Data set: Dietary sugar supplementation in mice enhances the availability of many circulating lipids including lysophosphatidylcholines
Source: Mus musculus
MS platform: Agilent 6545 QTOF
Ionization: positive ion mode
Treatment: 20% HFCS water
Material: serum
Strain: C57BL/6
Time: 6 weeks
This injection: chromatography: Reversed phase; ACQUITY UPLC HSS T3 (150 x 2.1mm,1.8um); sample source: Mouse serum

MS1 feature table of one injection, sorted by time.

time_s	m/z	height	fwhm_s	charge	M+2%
1131	1363.9	1.5e3	6	1	-
1131	754.5	5.4e2	9	-	-
1131	945.7	3.7e2	3	-	-
1131	743.4	3.6e2	5	-	-
1132	722.5	1.4e3	10	1	-
1132	804.6	5.5e2	3	-	-
1132	1365.9	6.8e2	6	1	-
1132	177.0	4.7e2	14	-	-
1134	532.5	4.1e2	5	-	-
1135	810.6	1.3e3	2	-	-
1135	589.5	4.8e2	5	-	-
1135	1277.9	4.5e2	3	1	-
1135	661.6	4.0e2	4	-	-
1135	808.6	3.2e2	4	-	-
1135	760.6	6.4e2	4	-	-
1136	588.5	1.6e3	5	1	-
1136	548.5	6.5e2	4	-	-
1136	830.7	1.6e3	6	-	-
1136	665.5	1.2e3	5	1	-
1136	566.6	1.0e3	5	1	-
1136	660.6	7.1e2	5	-	-
1136	799.7	5.7e2	6	1	-
1136	653.7	4.5e2	4	-	-
1136	704.5	3.5e2	3	-	-
1137	809.7	3.5e2	5	-	-
1137	892.5	3.2e2	3	-	-
1138	616.5	1.1e3	7	-	-
1138	831.7	8.7e2	6	1	-
1138	610.2	4.2e2	4	-	-
1139	559.4	3.8e2	5	-	-
1140	575.5	3.6e2	7	-	-
1141	616.5	1.3e3	5	-	-
1141	631.5	8.9e2	10	-	-
1141	805.6	3.1e2	4	-	-
1142	610.5	1.4e3	11	-	-
1142	242.9	6.2e2	16	-	-
1143	220.9	5.0e2	48	-	-
1143	761.6	3.1e2	3	-	-
1143	611.5	5.2e2	11	-	-
1144	766.6	1.1e3	10	-	-
1144	288.9	3.3e2	5	-	-
1144	672.4	3.0e2	5	-	-
1144	866.7	8.7e2	7	-	-
1144	264.9	5.6e2	23	-	-
1144	840.7	4.7e2	8	-	-
1144	892.5	3.8e2	6	-	-
1145	844.7	5.0e2	5	-	-
1145	787.6	3.5e2	8	-	-
1145	159.0	3.1e2	6	-	-
1146	867.7	5.2e2	6	-	-
1147	802.6	4.0e2	14	-	-
1148	637.6	1.0e3	2	-	-
1148	714.6	9.6e2	5	-	-
1148	848.5	8.0e2	7	1	-
1148	674.6	4.3e2	5	-	-
1149	337.3	4.3e2	4	-	-
1149	657.5	1.4e3	6	1	27
1149	339.3	4.6e2	4	-	-
1149	601.5	4.2e2	6	-	-
1149	754.6	3.9e2	5	-	-
1149	715.6	3.9e2	6	-	-
1149	852.6	3.8e2	4	-	-
1150	826.6	1.6e3	7	1	21
1150	848.6	8.1e2	4	1	-
1150	369.4	5.2e2	16	-	-
1151	638.6	8.5e2	6	-	-
1151	484.4	4.1e2	28	-	-
1151	227.0	5.2e2	32	-	-
1152	573.4	3.5e2	5	-	-
1152	748.5	3.1e2	11	-	-
1155	660.5	4.4e2	42	-	-
1156	674.6	6.8e2	5	-	-
1157	714.6	1.3e3	6	1	-
1158	818.7	9.4e2	6	1	-
1158	779.8	6.9e2	5	1	-
1158	564.4	6.4e2	6	-	-
1158	828.7	6.0e2	5	-	-
1158	782.6	4.6e2	7	-	-
1158	675.7	3.7e2	4	-	-
1159	850.7	1.0e3	6	1	-
1159	810.6	5.2e2	5	-	-
1159	756.6	4.6e2	6	-	-
1159	936.6	3.5e2	16	-	-
1159	828.6	1.3e3	6	1	-
1159	741.6	7.6e2	6	1	-
1159	743.6	3.6e2	4	-	-
1159	796.7	3.3e2	5	-	-
1160	792.6	8.8e2	5	1	-
1160	850.6	6.8e2	8	1	-
1160	824.7	5.6e2	6	1	-
1160	788.6	8.1e2	11	-	-
1161	288.9	3.3e2	9	-	-
1162	730.6	5.3e2	7	-	-
1162	836.7	1.4e3	2	-	-
1163	388.4	5.9e2	6	-	-
1163	810.6	4.8e2	18	-	-
1164	766.6	3.7e2	2	-	-
1164	840.7	3.9e2	6	-	-
1164	834.6	3.1e2	2	-	-
1165	903.7	9.7e2	8	1	-
1165	920.6	7.7e2	7	1	-
1166	802.6	9.1e2	6	1	-
1166	766.6	4.1e2	5	-	-
1166	780.6	1.5e3	6	1	-
1167	848.7	4.4e2	8	-	-
1168	788.6	6.3e2	9	-	-
1169	816.7	4.5e2	5	-	-
1169	609.6	5.0e2	4	-	-
1169	849.7	3.6e2	4	-	-
1170	787.7	1.5e3	5	-	-
1170	822.6	6.7e2	6	1	-
1170	809.7	6.7e2	9	1	-
1170	548.5	5.5e2	5	-	-
1170	743.6	4.7e2	16	-	-
1170	603.5	4.5e2	3	-	-
1170	818.7	3.9e2	8	-	-
1171	790.6	5.4e2	11	-	-
1171	744.5	3.2e2	3	-	-
1172	732.6	9.2e2	7	1	-
1172	812.6	4.0e2	20	-	-
1172	754.6	5.1e2	8	-	-
1172	776.6	3.8e2	4	-	-
1174	445.4	1.0e3	5	1	-
1174	755.6	3.2e2	3	-	-
1175	808.6	4.5e2	6	-	-
1175	429.4	4.2e2	7	-	-
1175	836.7	5.6e2	2	-	-
1176	826.6	7.4e2	7	1	-
1176	716.4	3.1e2	8	-	-
1177	804.6	1.1e3	6	1	-
1177	816.6	7.0e2	15	1	-
1177	771.6	3.7e2	6	-	-
1177	756.6	3.3e2	4	-	-
1177	177.0	3.5e2	3	-	-
1178	766.6	3.9e2	10	-	-
1178	369.4	6.0e2	14	-	-
1179	577.4	5.2e2	6	-	-
1179	662.6	4.0e2	5	-	-
1180	668.5	4.8e2	4	-	-
1180	748.5	3.5e2	15	-	-
1181	470.4	3.8e2	6	-	-
1183	220.9	4.3e2	15	-	-
1183	565.6	4.1e2	10	-	-
1184	917.6	4.8e2	6	-	-
1184	788.6	4.7e2	4	-	-
1184	648.6	4.2e2	5	-	-
1184	591.5	1.3e3	6	1	-
1184	898.8	6.3e2	6	-	-
1185	586.5	4.2e2	3	-	-
1185	769.6	4.1e2	7	-	-
1185	792.7	1.4e3	5	1	-
1185	848.6	1.2e3	6	1	26
1185	900.7	7.3e2	6	1	-
1185	911.8	5.0e2	5	-	-
1186	897.8	9.6e2	6	-	-
1186	758.6	7.2e2	7	1	-
1186	891.6	4.1e2	6	-	-
1186	890.6	4.1e2	6	-	-
1186	484.4	3.9e2	28	-	-
1186	780.6	3.8e2	6	-	-
1186	283.3	8.2e2	94	-	-
1186	630.6	4.0e2	3	-	-
1186	872.8	3.0e2	3	-	-
1187	766.6	7.1e2	2	-	-
1187	788.6	5.8e2	9	-	-
1188	822.6	5.7e2	6	1	-
1188	871.8	4.9e2	6	-	-
1188	816.7	4.1e2	7	-	-
1188	874.6	3.5e2	5	-	-
1188	767.7	3.4e2	4	-	-
1188	430.4	3.4e2	3	-	-
1189	445.4	8.7e2	7	-	-
1189	446.4	4.4e2	4	-	-
1189	743.6	3.7e2	16	-	-
1189	815.7	4.0e2	8	-	-
1190	313.3	6.7e2	6	-	-
1190	741.5	4.8e2	8	-	-
1190	633.5	1.5e3	5	1	-
1190	577.5	1.3e3	6	1	-
1190	1212.0	8.1e2	4	1	-
1191	685.5	4.5e2	2	-	-
1191	667.5	5.0e2	4	-	-
1192	529.5	5.8e2	6	-	-
1192	892.5	3.8e2	46	-	-
1192	429.4	3.2e2	7	-	-
1192	603.5	7.7e2	2	-	-
1193	220.9	4.3e2	36	-	-
1193	288.9	3.9e2	13	-	-
1193	1238.1	3.8e2	3	1	-
1193	684.2	1.2e3	5	1	-
1193	620.6	7.7e2	6	-	-
1194	685.2	9.2e2	5	1	-
1194	284.3	3.1e2	10	-	-
1195	1264.1	6.9e2	5	1	-
1195	708.7	3.5e2	3	-	-
1195	716.4	4.1e2	12	-	-
1196	621.6	4.6e2	5	-	-
1196	766.6	3.7e2	13	-	-
1196	728.5	5.8e2	5	-	-
1196	701.5	4.3e2	5	-	-
